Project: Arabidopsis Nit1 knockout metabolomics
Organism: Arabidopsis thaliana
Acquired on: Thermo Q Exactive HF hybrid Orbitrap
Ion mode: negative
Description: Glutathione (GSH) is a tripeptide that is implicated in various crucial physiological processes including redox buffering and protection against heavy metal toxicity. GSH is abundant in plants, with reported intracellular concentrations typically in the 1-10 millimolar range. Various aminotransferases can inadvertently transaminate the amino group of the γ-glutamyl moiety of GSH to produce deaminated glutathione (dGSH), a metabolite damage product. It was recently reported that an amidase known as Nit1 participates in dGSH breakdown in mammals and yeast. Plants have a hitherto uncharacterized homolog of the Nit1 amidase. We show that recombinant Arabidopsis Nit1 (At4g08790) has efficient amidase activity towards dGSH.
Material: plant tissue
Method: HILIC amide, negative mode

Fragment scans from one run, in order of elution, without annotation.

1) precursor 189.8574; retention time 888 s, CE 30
Medium (10-30%): m/z 61.987, 189.858
Large (>30%): m/z 143.864, 161.875

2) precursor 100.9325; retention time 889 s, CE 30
Small (<10%): m/z 59.013, 71.012, 73.028, 89.003
Large (>30%): m/z 100.932

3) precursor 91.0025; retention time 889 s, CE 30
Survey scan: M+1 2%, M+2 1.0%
Large (>30%): m/z 76.406

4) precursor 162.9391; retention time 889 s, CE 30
Large (>30%): m/z 61.987

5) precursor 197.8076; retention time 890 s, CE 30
Large (>30%): m/z 160.841, 162.838, 197.808

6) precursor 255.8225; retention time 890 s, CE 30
Small (<10%): m/z 255.822
Large (>30%): m/z 219.845

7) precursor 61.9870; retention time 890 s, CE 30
Large (>30%): m/z 61.987

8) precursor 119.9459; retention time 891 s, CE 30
Large (>30%): m/z 61.987

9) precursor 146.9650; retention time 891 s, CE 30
Large (>30%): m/z 61.987

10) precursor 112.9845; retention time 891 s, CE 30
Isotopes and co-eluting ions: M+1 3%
Large (>30%): m/z 60.664, 68.994, 74.944, 77.370, 78.622

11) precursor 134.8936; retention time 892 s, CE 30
Small (<10%): m/z 52.377, 56.210, 69.635
Large (>30%): m/z 134.894

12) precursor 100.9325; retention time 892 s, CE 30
Small (<10%): m/z 52.957, 59.013, 73.028
Large (>30%): m/z 100.932

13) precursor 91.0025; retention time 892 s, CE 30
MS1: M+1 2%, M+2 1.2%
Large (>30%): m/z 55.732, 67.232, 67.496, 82.791, 85.412

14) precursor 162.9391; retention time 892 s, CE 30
Large (>30%): m/z 61.987

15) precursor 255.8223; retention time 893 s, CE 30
Small (<10%): m/z 255.823
Large (>30%): m/z 219.845

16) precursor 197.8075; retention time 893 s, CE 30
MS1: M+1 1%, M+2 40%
Medium (10-30%): m/z 160.841
Large (>30%): m/z 162.838, 197.808

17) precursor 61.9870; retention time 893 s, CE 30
Large (>30%): m/z 61.987

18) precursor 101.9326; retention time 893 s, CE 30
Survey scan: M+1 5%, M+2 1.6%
Small (<10%): m/z 56.513, 61.408, 67.855, 68.296
Large (>30%): m/z 101.933

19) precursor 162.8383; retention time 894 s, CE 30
Small (<10%): m/z 116.920
Large (>30%): m/z 61.987, 162.838

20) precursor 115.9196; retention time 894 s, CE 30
Medium (10-30%): m/z 89.013, 109.883
Large (>30%): m/z 115.920

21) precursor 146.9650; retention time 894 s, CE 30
Large (>30%): m/z 61.987

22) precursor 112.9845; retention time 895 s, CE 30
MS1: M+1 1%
Large (>30%): m/z 63.921, 68.994, 79.990, 85.029

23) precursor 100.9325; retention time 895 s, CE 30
Small (<10%): m/z 59.013, 71.013, 73.028
Large (>30%): m/z 100.932

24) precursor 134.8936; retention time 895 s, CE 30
Small (<10%): m/z 64.884, 71.924, 99.924
Large (>30%): m/z 134.894

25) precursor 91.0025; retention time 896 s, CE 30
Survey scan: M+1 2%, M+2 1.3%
Large (>30%): m/z 50.287, 69.465, 77.532

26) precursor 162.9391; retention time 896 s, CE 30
Small (<10%): m/z 116.920
Large (>30%): m/z 61.987

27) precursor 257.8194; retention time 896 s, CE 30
Small (<10%): m/z 257.819
Large (>30%): m/z 219.845, 221.842

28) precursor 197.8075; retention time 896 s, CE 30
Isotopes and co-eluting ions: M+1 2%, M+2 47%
Small (<10%): m/z 61.987
Large (>30%): m/z 160.842, 162.838, 197.808

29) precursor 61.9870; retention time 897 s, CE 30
Large (>30%): m/z 61.987

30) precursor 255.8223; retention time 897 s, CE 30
Small (<10%): m/z 255.822
Large (>30%): m/z 219.845

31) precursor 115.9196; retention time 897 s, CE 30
Medium (10-30%): m/z 50.812, 51.425, 89.013, 113.168
Large (>30%): m/z 115.919

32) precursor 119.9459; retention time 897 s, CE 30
Large (>30%): m/z 61.987

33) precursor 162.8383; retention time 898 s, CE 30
Large (>30%): m/z 61.987, 162.838

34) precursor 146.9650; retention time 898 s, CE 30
Large (>30%): m/z 61.987

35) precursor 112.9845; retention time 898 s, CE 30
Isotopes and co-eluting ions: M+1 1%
Large (>30%): m/z 52.146, 75.687

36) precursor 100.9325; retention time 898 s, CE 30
Small (<10%): m/z 59.013, 73.028
Large (>30%): m/z 100.932

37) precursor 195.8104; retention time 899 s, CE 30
Large (>30%): m/z 160.841, 195.811

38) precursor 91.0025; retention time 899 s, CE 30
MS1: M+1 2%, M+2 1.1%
Large (>30%): m/z 75.433, 75.443, 76.288, 78.368

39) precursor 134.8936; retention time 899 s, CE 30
Small (<10%): m/z 59.352, 72.220, 99.925
Large (>30%): m/z 134.894

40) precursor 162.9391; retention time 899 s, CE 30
Large (>30%): m/z 61.987

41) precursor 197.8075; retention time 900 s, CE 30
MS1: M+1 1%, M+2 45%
Small (<10%): m/z 61.987
Large (>30%): m/z 160.841, 162.838, 197.807

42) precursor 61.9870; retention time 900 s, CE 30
Large (>30%): m/z 61.987

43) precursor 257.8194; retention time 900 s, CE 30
Small (<10%): m/z 216.129, 257.819
Large (>30%): m/z 219.845, 221.842

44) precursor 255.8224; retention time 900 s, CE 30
Small (<10%): m/z 255.823
Large (>30%): m/z 219.845
